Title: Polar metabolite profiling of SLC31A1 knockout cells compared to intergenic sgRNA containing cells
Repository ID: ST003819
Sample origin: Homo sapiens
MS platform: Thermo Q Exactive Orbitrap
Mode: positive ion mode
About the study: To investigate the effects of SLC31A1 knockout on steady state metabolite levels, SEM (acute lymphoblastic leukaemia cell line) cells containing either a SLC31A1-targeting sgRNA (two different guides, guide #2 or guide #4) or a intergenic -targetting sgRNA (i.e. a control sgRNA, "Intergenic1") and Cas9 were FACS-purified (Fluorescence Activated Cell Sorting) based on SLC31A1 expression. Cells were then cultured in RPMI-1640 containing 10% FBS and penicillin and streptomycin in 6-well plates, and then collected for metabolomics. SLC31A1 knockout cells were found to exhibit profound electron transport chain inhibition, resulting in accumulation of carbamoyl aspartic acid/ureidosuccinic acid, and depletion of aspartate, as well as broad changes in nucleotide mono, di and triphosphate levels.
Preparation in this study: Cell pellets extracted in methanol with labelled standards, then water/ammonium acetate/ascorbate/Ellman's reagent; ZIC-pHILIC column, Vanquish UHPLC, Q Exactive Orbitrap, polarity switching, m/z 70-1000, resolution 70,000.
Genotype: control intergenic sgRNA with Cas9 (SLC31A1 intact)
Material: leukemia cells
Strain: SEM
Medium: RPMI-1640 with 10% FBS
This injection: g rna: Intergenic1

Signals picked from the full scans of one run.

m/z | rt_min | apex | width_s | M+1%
171.113 | 0.28 | 4.1e6 | 23 | -
124.087 | 0.38 | 6.6e6 | 5 | 6
104.071 | 0.38 | 2.0e6 | 13 | -
85.076 | 0.47 | 1.7e6 | 4 | 4
85.076 | 0.67 | 1.5e6 | 5 | -
171.113 | 0.79 | 3.7e6 | 12 | -
85.076 | 0.93 | 2.1e6 | 5 | -
237.196 | 0.99 | 1.4e6 | 71 | -
171.113 | 1.14 | 3.9e6 | 18 | -
124.087 | 1.22 | 6.0e6 | 11 | 7
85.076 | 1.22 | 1.8e6 | 9 | 5
104.071 | 1.30 | 2.1e6 | 57 | -
171.113 | 1.36 | 4.1e6 | 13 | -
98.071 | 1.46 | 3.2e6 | 5 | -
118.086 | 1.46 | 2.7e6 | 62 | -
101.071 | 1.46 | 2.1e6 | 5 | -
112.087 | 1.46 | 1.9e6 | 5 | -
73.076 | 1.46 | 1.8e6 | 5 | -
140.082 | 1.46 | 1.7e6 | 5 | -
790.559 | 1.52 | 3.9e6 | 17 | 45
904.589 | 1.52 | 3.6e6 | 13 | 53
184.073 | 1.52 | 3.0e6 | 5 | -
902.392 | 1.52 | 1.5e6 | 9 | 53
627.533 | 1.52 | 1.5e6 | 12 | 39
836.543 | 1.52 | 1.4e6 | 9 | 54
838.557 | 1.52 | 1.4e6 | 9 | 52
750.539 | 1.54 | 1.9e6 | 21 | 62
84.508 | 1.56 | 3.4e6 | 5 | -
654.331 | 1.56 | 3.0e6 | 9 | 32
820.619 | 1.56 | 1.7e6 | 21 | 58
663.452 | 1.56 | 1.2e6 | 9 | 43
391.284 | 1.58 | 1.4e7 | 10 | 27
834.598 | 1.58 | 9.4e6 | 18 | 60
806.567 | 1.58 | 8.4e6 | 15 | 50
832.583 | 1.58 | 7.9e6 | 14 | 60
796.618 | 1.58 | 3.8e6 | 20 | 48
674.285 | 1.58 | 3.0e6 | 8 | 29
105.033 | 1.58 | 2.2e6 | 5 | -
766.535 | 1.58 | 2.0e6 | 18 | 47
756.551 | 1.58 | 1.6e6 | 17 | 52
371.315 | 1.58 | 1.5e6 | 9 | -
676.300 | 1.58 | 1.5e6 | 10 | 38
794.565 | 1.58 | 1.4e6 | 20 | 68
760.582 | 1.60 | 7.7e7 | 22 | 46
786.598 | 1.60 | 4.8e7 | 21 | 48
810.598 | 1.60 | 1.8e7 | 18 | 48
758.567 | 1.60 | 1.7e7 | 20 | 45
808.583 | 1.60 | 1.6e7 | 16 | 50
782.567 | 1.60 | 8.2e6 | 17 | 43
812.613 | 1.60 | 8.1e6 | 20 | 43
149.023 | 1.60 | 7.8e6 | 12 | 8
706.536 | 1.60 | 6.3e6 | 20 | -
184.073 | 1.60 | 5.6e6 | 17 | -
836.612 | 1.60 | 5.2e6 | 18 | 52
814.629 | 1.60 | 4.0e6 | 23 | 51
794.603 | 1.60 | 3.5e6 | 20 | -
752.556 | 1.60 | 3.3e6 | 23 | -
87.399 | 1.60 | 2.4e6 | 21 | -
768.587 | 1.60 | 2.4e6 | 17 | 49
780.551 | 1.60 | 2.1e6 | 17 | 52
773.585 | 1.60 | 1.8e6 | 18 | -
84.620 | 1.60 | 1.8e6 | 21 | -
792.587 | 1.60 | 1.7e6 | 18 | 61
766.571 | 1.60 | 1.6e6 | 13 | -
862.625 | 1.60 | 1.6e6 | 22 | -
81.394 | 1.60 | 1.3e6 | 18 | -
718.536 | 1.60 | 1.3e6 | 23 | -
338.341 | 1.62 | 4.5e7 | 13 | 23
788.613 | 1.62 | 4.2e7 | 25 | 46
732.552 | 1.62 | 2.7e7 | 18 | 45
784.582 | 1.62 | 9.3e6 | 18 | 47
768.550 | 1.62 | 5.0e6 | 23 | 49
336.326 | 1.62 | 4.5e6 | 17 | -
730.536 | 1.62 | 2.9e6 | 18 | 49
763.595 | 1.62 | 2.3e6 | 24 | -
744.588 | 1.62 | 2.0e6 | 22 | -
87.623 | 1.62 | 1.9e6 | 21 | -
724.526 | 1.62 | 1.8e6 | 21 | -
745.555 | 1.62 | 1.7e6 | 22 | -
800.613 | 1.62 | 1.4e6 | 22 | 52
770.602 | 1.62 | 1.2e6 | 18 | -
105.033 | 1.64 | 1.5e7 | 5 | 9
124.087 | 1.64 | 6.8e6 | 5 | -
675.674 | 1.64 | 5.6e6 | 9 | 48
774.597 | 1.64 | 4.2e6 | 23 | 47
704.522 | 1.64 | 1.5e6 | 16 | 39
746.567 | 1.65 | 7.5e6 | 25 | 50
77.038 | 1.65 | 3.9e6 | 5 | -
772.582 | 1.65 | 3.4e6 | 22 | -
399.250 | 1.65 | 2.3e6 | 14 | 18
352.320 | 1.65 | 2.3e6 | 16 | 23
149.051 | 1.65 | 2.1e6 | 15 | -
772.618 | 1.65 | 1.9e6 | 24 | 50
795.606 | 1.65 | 1.9e6 | 18 | -
163.068 | 1.65 | 1.2e6 | 10 | -
762.590 | 1.67 | 1.0e7 | 22 | -
746.604 | 1.67 | 5.3e6 | 24 | 51
735.571 | 1.67 | 3.0e6 | 22 | 26
701.555 | 1.67 | 1.5e6 | 21 | 57
354.336 | 1.67 | 1.4e6 | 13 | 30
798.632 | 1.67 | 1.3e6 | 23 | 40
163.075 | 1.69 | 1.6e8 | 19 | 10
343.153 | 1.69 | 4.1e7 | 17 | 24
718.572 | 1.69 | 3.4e6 | 22 | 49
744.552 | 1.69 | 3.1e6 | 22 | -
707.539 | 1.69 | 2.6e6 | 20 | 24
284.222 | 1.69 | 2.0e6 | 21 | -
753.559 | 1.69 | 1.7e6 | 24 | 47
393.285 | 1.71 | 2.2e7 | 16 | 25
376.259 | 1.71 | 1.6e7 | 15 | 22
703.573 | 1.71 | 1.4e7 | 22 | 46
149.053 | 1.71 | 5.9e6 | 14 | -
813.681 | 1.71 | 1.9e6 | 30 | -
118.065 | 1.73 | 6.1e7 | 19 | 9
360.180 | 1.73 | 1.6e7 | 17 | 22
321.242 | 1.73 | 2.4e6 | 17 | 32
475.012 | 1.73 | 1.6e6 | 11 | -
305.247 | 1.73 | 1.3e6 | 22 | 24
149.060 | 1.75 | 8.3e8 | 17 | 11
315.122 | 1.75 | 2.2e8 | 16 | 19
332.149 | 1.75 | 1.3e8 | 16 | 20
105.033 | 1.75 | 2.8e7 | 10 | 6
442.037 | 1.75 | 1.8e7 | 10 | 19
303.231 | 1.75 | 2.4e6 | 18 | 26
233.153 | 1.75 | 2.2e6 | 19 | 26
406.999 | 1.75 | 1.6e6 | 11 | 12
387.192 | 1.75 | 1.4e6 | 14 | -
446.992 | 1.75 | 1.2e6 | 9 | -
265.180 | 1.77 | 3.4e6 | 18 | -
470.068 | 1.77 | 2.6e6 | 16 | 27
474.009 | 1.79 | 7.7e6 | 13 | -
77.038 | 1.79 | 5.6e6 | 11 | 9
149.107 | 1.79 | 2.8e6 | 5 | 13
149.010 | 1.79 | 2.4e6 | 11 | 16
524.371 | 1.79 | 2.0e6 | 15 | 29
376.175 | 1.79 | 1.4e6 | 15 | -
149.063 | 1.81 | 8.5e6 | 5 | -
205.159 | 1.81 | 6.8e6 | 18 | 17
311.185 | 1.81 | 5.5e6 | 10 | 21
260.164 | 1.81 | 4.8e6 | 14 | 20
151.064 | 1.81 | 3.7e6 | 17 | -
207.174 | 1.81 | 2.6e6 | 25 | -
774.634 | 1.81 | 2.1e6 | 23 | -
319.226 | 1.81 | 1.9e6 | 14 | 24
149.065 | 1.83 | 9.1e6 | 9 | -
149.066 | 1.83 | 6.2e6 | 9 | -
149.068 | 1.83 | 2.6e6 | 11 | -
218.138 | 1.83 | 1.4e6 | 11 | -
279.159 | 1.83 | 1.3e6 | 25 | 21
163.080 | 1.83 | 1.3e6 | 15 | -
263.164 | 1.83 | 1.2e6 | 15 | -
149.012 | 1.85 | 2.4e6 | 8 | -
239.128 | 1.86 | 9.0e6 | 10 | 16
191.164 | 1.86 | 1.4e6 | 9 | -
315.195 | 1.86 | 1.3e6 | 22 | 24
317.210 | 1.86 | 1.2e6 | 17 | -
228.196 | 1.90 | 8.5e6 | 21 | 16
85.076 | 1.90 | 1.7e6 | 7 | -
178.123 | 1.90 | 1.6e6 | 108 | -
337.104 | 1.92 | 3.4e6 | 24 | 27
211.096 | 1.94 | 1.2e7 | 8 | 11
264.078 | 1.94 | 8.5e6 | 9 | 14
251.185 | 1.94 | 2.1e6 | 9 | 10
378.987 | 1.96 | 1.8e6 | 13 | 14
356.013 | 1.96 | 1.4e6 | 10 | -
335.105 | 1.98 | 1.3e7 | 8 | 16
176.071 | 1.98 | 6.9e6 | 8 | 14
216.196 | 1.98 | 1.4e6 | 10 | -
160.043 | 2.00 | 1.3e7 | 8 | 6
274.201 | 2.00 | 1.3e6 | 10 | -
170.117 | 2.00 | 1.3e6 | 13 | -
250.063 | 2.02 | 1.5e6 | 9 | -
244.191 | 2.08 | 1.1e7 | 8 | 15
198.185 | 2.08 | 2.1e6 | 8 | 19
226.180 | 2.10 | 2.9e7 | 8 | 13
180.175 | 2.10 | 2.0e6 | 8 | 11
344.227 | 2.11 | 1.8e6 | 8 | -
85.076 | 2.11 | 1.7e6 | 9 | -
236.047 | 2.11 | 1.3e6 | 9 | 17
135.102 | 2.13 | 3.2e6 | 8 | -
252.069 | 2.13 | 2.1e6 | 7 | 12
459.067 | 2.15 | 1.5e7 | 9 | 22
212.164 | 2.19 | 4.3e6 | 7 | 12
283.175 | 2.19 | 2.5e6 | 7 | 11
300.201 | 2.19 | 2.3e6 | 8 | 14
230.175 | 2.19 | 1.3e6 | 7 | -
222.031 | 2.23 | 5.1e6 | 6 | 11
427.095 | 2.23 | 1.7e6 | 7 | 20
192.159 | 2.25 | 2.2e7 | 7 | 9
239.149 | 2.25 | 1.3e7 | 6 | 10
171.113 | 2.25 | 5.4e6 | 37 | -
239.139 | 2.25 | 4.1e6 | 120 | 13
445.051 | 2.25 | 2.9e6 | 6 | 23
256.175 | 2.25 | 2.2e6 | 5 | -
302.196 | 2.25 | 2.2e6 | 7 | -
174.149 | 2.25 | 1.5e6 | 7 | -
198.149 | 2.25 | 1.4e6 | 6 | -
98.071 | 2.27 | 1.9e6 | 6 | -
140.082 | 2.27 | 1.8e6 | 6 | -
112.087 | 2.27 | 1.7e6 | 6 | -
101.071 | 2.27 | 1.5e6 | 5 | -
137.082 | 2.27 | 1.3e6 | 6 | -
73.076 | 2.27 | 1.2e6 | 6 | -
195.123 | 2.35 | 1.1e7 | 13 | 9
167.081 | 2.35 | 2.4e6 | 5 | -
114.091 | 2.37 | 1.8e7 | 12 | 7
181.026 | 2.44 | 3.7e6 | 6 | 6
239.066 | 2.46 | 4.3e6 | 17 | 11
167.081 | 2.48 | 5.3e6 | 12 | 10
222.052 | 2.48 | 1.2e6 | 10 | -
172.133 | 2.50 | 4.0e6 | 9 | -
149.071 | 2.50 | 1.5e6 | 14 | 7
171.113 | 2.52 | 8.6e6 | 23 | -
127.039 | 2.56 | 3.3e6 | 10 | 6
151.096 | 2.58 | 3.7e6 | 5 | -
151.096 | 2.66 | 5.2e6 | 8 | 7
171.113 | 2.73 | 8.6e6 | 6 | -
171.113 | 2.83 | 8.6e6 | 6 | -
155.081 | 2.83 | 3.7e6 | 7 | -
166.097 | 2.85 | 3.7e6 | 15 | 9
431.036 | 2.89 | 1.7e6 | 24 | 21
202.180 | 2.89 | 1.3e6 | 20 | 12
155.081 | 2.91 | 9.9e6 | 5 | -
102.055 | 2.91 | 1.7e6 | 30 | -
83.060 | 2.93 | 3.6e6 | 97 | 4
227.066 | 2.93 | 2.2e6 | 15 | 11
84.044 | 2.97 | 5.9e6 | 8 | 4
197.044 | 2.97 | 3.0e6 | 13 | 10
349.110 | 2.97 | 1.6e6 | 19 | 14
155.081 | 2.99 | 1.2e7 | 7 | 8
137.071 | 2.99 | 1.7e6 | 15 | 7
171.113 | 3.00 | 9.6e6 | 19 | 9
123.055 | 3.00 | 9.5e6 | 10 | 7
104.071 | 3.00 | 3.2e6 | 79 | -
129.075 | 3.00 | 1.4e6 | 8 | -
234.077 | 3.08 | 2.0e6 | 66 | 9
144.982 | 3.10 | 2.1e6 | 16 | 5
212.095 | 3.12 | 1.9e7 | 155 | 8
417.020 | 3.12 | 4.6e6 | 17 | 20
136.087 | 3.12 | 1.8e6 | 13 | 8
141.066 | 3.14 | 1.3e6 | 16 | 6
156.065 | 3.20 | 2.5e6 | 12 | 8
171.113 | 3.24 | 9.1e6 | 20 | -
113.071 | 3.26 | 4.6e6 | 10 | 5
88.076 | 3.28 | 1.2e6 | 118 | -
187.071 | 3.32 | 1.5e6 | 15 | 8
498.879 | 3.39 | 2.0e6 | 23 | 17
170.081 | 3.41 | 2.6e6 | 6 | -
217.070 | 3.41 | 1.4e6 | 20 | 11
127.039 | 3.43 | 1.5e7 | 15 | 7
289.091 | 3.43 | 9.7e6 | 15 | 14
311.073 | 3.43 | 5.1e6 | 13 | 12
101.071 | 3.47 | 6.0e6 | 15 | 4
482.905 | 3.47 | 3.3e6 | 30 | 16
185.092 | 3.51 | 2.1e7 | 21 | 9
477.949 | 3.51 | 1.7e7 | 47 | 17
167.081 | 3.51 | 2.3e6 | 20 | 8
171.113 | 3.55 | 7.4e6 | 52 | -
127.086 | 3.57 | 6.6e6 | 13 | 7
170.081 | 3.60 | 7.3e6 | 16 | 9
127.050 | 3.60 | 1.5e6 | 12 | -
113.071 | 3.62 | 2.0e7 | 13 | 5
187.060 | 3.62 | 3.2e6 | 17 | 10
169.049 | 3.62 | 1.9e6 | 17 | 8
95.060 | 3.62 | 1.6e6 | 14 | 6
232.154 | 3.64 | 7.4e6 | 17 | 11
152.071 | 3.64 | 1.3e6 | 16 | -
878.875 | 3.66 | 3.5e6 | 23 | -
101.071 | 3.68 | 2.6e6 | 10 | -
468.903 | 3.68 | 1.2e6 | 31 | -
880.872 | 3.70 | 1.3e6 | 23 | 33
879.877 | 3.72 | 1.4e6 | 23 | -
118.086 | 3.74 | 3.5e6 | 6 | -
99.055 | 3.76 | 9.3e6 | 9 | 5
81.045 | 3.76 | 1.4e6 | 13 | -
143.081 | 3.78 | 1.0e7 | 13 | 6
466.907 | 3.78 | 5.9e6 | 31 | -
873.920 | 3.80 | 7.5e6 | 25 | 37
125.071 | 3.80 | 2.7e6 | 14 | 7
168.065 | 3.80 | 1.7e6 | 15 | 11
450.932 | 3.83 | 1.7e7 | 31 | 16
171.076 | 3.83 | 2.5e6 | 23 | 9
449.968 | 3.83 | 1.3e6 | 43 | 14
875.917 | 3.85 | 2.4e6 | 25 | 33
446.009 | 3.85 | 1.5e6 | 44 | -
532.014 | 3.85 | 1.3e6 | 31 | -
162.076 | 3.87 | 1.7e6 | 14 | 10
445.977 | 3.91 | 2.4e8 | 45 | -
447.973 | 3.91 | 3.1e7 | 44 | -
186.076 | 3.91 | 2.6e6 | 17 | 10
410.940 | 3.93 | 6.1e6 | 45 | 17
104.070 | 3.93 | 2.1e6 | 26 | -
448.976 | 3.97 | 4.9e6 | 45 | 8
446.980 | 4.01 | 4.3e7 | 44 | -
118.086 | 4.01 | 4.0e6 | 14 | -
180.087 | 4.06 | 2.3e6 | 29 | -
257.076 | 4.12 | 1.3e7 | 32 | 11
157.097 | 4.12 | 4.7e6 | 17 | 8
841.947 | 4.22 | 1.5e6 | 30 | -
118.086 | 4.24 | 3.0e6 | 24 | -
124.087 | 4.26 | 5.3e6 | 5 | 5
125.071 | 4.26 | 2.2e6 | 6 | -
112.039 | 4.28 | 1.2e6 | 18 | -
172.060 | 4.33 | 3.4e6 | 25 | -
162.076 | 4.33 | 2.3e6 | 15 | 9
337.031 | 4.33 | 1.4e6 | 5 | -
104.070 | 4.33 | 1.2e6 | 15 | -
125.071 | 4.35 | 3.5e6 | 11 | 8
73.076 | 4.35 | 3.0e6 | 5 | -
101.071 | 4.35 | 2.8e6 | 5 | -
140.082 | 4.35 | 2.3e6 | 5 | -
112.087 | 4.35 | 2.1e6 | 5 | -
97.076 | 4.35 | 1.8e6 | 5 | -
98.071 | 4.35 | 1.6e6 | 5 | -
137.082 | 4.35 | 1.5e6 | 5 | -
143.081 | 4.37 | 4.7e7 | 15 | 7
172.060 | 4.39 | 4.3e6 | 8 | 8
112.039 | 4.39 | 2.4e6 | 11 | 7
83.060 | 4.47 | 2.0e6 | 6 | -
129.066 | 4.47 | 1.7e6 | 5 | -
73.076 | 4.49 | 2.4e6 | 3 | -
97.076 | 4.49 | 1.8e6 | 6 | -
98.071 | 4.49 | 1.7e6 | 6 | -
243.050 | 4.52 | 2.2e6 | 29 | 14
111.055 | 4.58 | 1.6e6 | 7 | 6
114.066 | 4.60 | 6.1e6 | 13 | 4
255.043 | 4.60 | 1.6e6 | 7 | -
129.066 | 4.62 | 8.6e6 | 12 | 5
118.086 | 4.62 | 2.0e6 | 10 | -
117.085 | 4.64 | 1.1e7 | 13 | -
111.055 | 4.64 | 1.6e6 | 7 | 6
255.043 | 4.70 | 4.0e6 | 5 | -
125.071 | 4.70 | 2.1e6 | 8 | -
137.082 | 4.70 | 1.6e6 | 7 | -
255.043 | 4.85 | 1.7e6 | 7 | -
187.108 | 4.87 | 1.3e6 | 23 | 10
88.076 | 4.89 | 2.7e6 | 10 | 4
118.086 | 4.91 | 1.5e6 | 13 | -
166.086 | 4.95 | 9.6e6 | 7 | -
220.118 | 4.97 | 8.0e6 | 44 | -
166.086 | 5.02 | 1.2e7 | 9 | 10
172.106 | 5.02 | 2.4e6 | 17 | 3
126.101 | 5.02 | 2.1e6 | 16 | -
176.113 | 5.04 | 3.4e7 | 17 | -
129.105 | 5.04 | 3.0e7 | 17 | -
120.081 | 5.04 | 1.1e7 | 17 | 8
175.110 | 5.04 | 2.6e6 | 17 | -
128.101 | 5.04 | 2.2e6 | 13 | -
130.159 | 5.04 | 1.3e6 | 14 | 9
413.994 | 5.06 | 4.1e6 | 39 | -
413.983 | 5.12 | 1.9e6 | 58 | -
128.101 | 5.16 | 1.5e6 | 8 | -
140.107 | 5.18 | 4.0e6 | 11 | 11
111.081 | 5.20 | 1.6e6 | 22 | -
812.976 | 5.21 | 2.2e6 | 62 | 36
413.976 | 5.21 | 1.6e6 | 59 | 15
89.997 | 5.23 | 1.5e6 | 47 | -
124.087 | 5.27 | 6.8e6 | 5 | -
378.968 | 5.27 | 4.3e6 | 63 | -
414.005 | 5.29 | 2.1e8 | 63 | 17
809.976 | 5.29 | 3.0e7 | 62 | 35
173.092 | 5.29 | 8.9e6 | 5 | -
83.060 | 5.37 | 1.6e6 | 20 | -
129.105 | 5.39 | 5.1e6 | 8 | -
353.116 | 5.39 | 3.0e6 | 7 | 19
129.066 | 5.39 | 1.8e6 | 3 | -
215.066 | 5.39 | 1.3e6 | 9 | 11
141.066 | 5.41 | 2.5e6 | 10 | 6
202.071 | 5.43 | 7.8e6 | 10 | 8
142.050 | 5.43 | 2.1e6 | 10 | 6
345.086 | 5.43 | 1.3e6 | 10 | 22
173.092 | 5.44 | 5.5e7 | 8 | 7
155.081 | 5.44 | 3.4e6 | 8 | 7
144.982 | 5.44 | 1.9e6 | 88 | 5
111.055 | 5.46 | 1.0e7 | 12 | 5
86.096 | 5.46 | 7.4e6 | 5 | -
129.066 | 5.46 | 5.6e6 | 10 | 5
92.110 | 5.46 | 5.4e6 | 5 | -
159.121 | 5.46 | 2.4e6 | 9 | 5
249.087 | 5.48 | 1.3e6 | 9 | 20
140.107 | 5.50 | 3.1e6 | 17 | -
83.060 | 5.50 | 2.1e6 | 10 | -
158.118 | 5.56 | 3.1e7 | 21 | 9
124.087 | 5.56 | 8.1e6 | 5 | -
132.102 | 5.58 | 4.7e7 | 15 | 7
139.119 | 5.60 | 4.4e7 | 15 | 0
86.096 | 5.60 | 1.6e7 | 14 | 5
92.110 | 5.60 | 1.3e7 | 14 | -
159.076 | 5.60 | 5.6e6 | 13 | 7
138.116 | 5.60 | 1.8e6 | 15 | -
197.044 | 5.64 | 1.1e7 | 17 | 10
346.149 | 5.64 | 7.6e6 | 13 | 17
353.166 | 5.64 | 6.0e6 | 13 | 11
133.105 | 5.64 | 3.1e6 | 9 | 4
232.081 | 5.69 | 3.5e6 | 21 | 12
215.055 | 5.73 | 5.8e7 | 21 | 10
192.087 | 5.73 | 2.1e7 | 16 | 8
204.123 | 5.77 | 9.7e6 | 15 | 10
155.034 | 5.77 | 1.2e6 | 23 | 9
148.060 | 5.79 | 1.4e6 | 38 | -
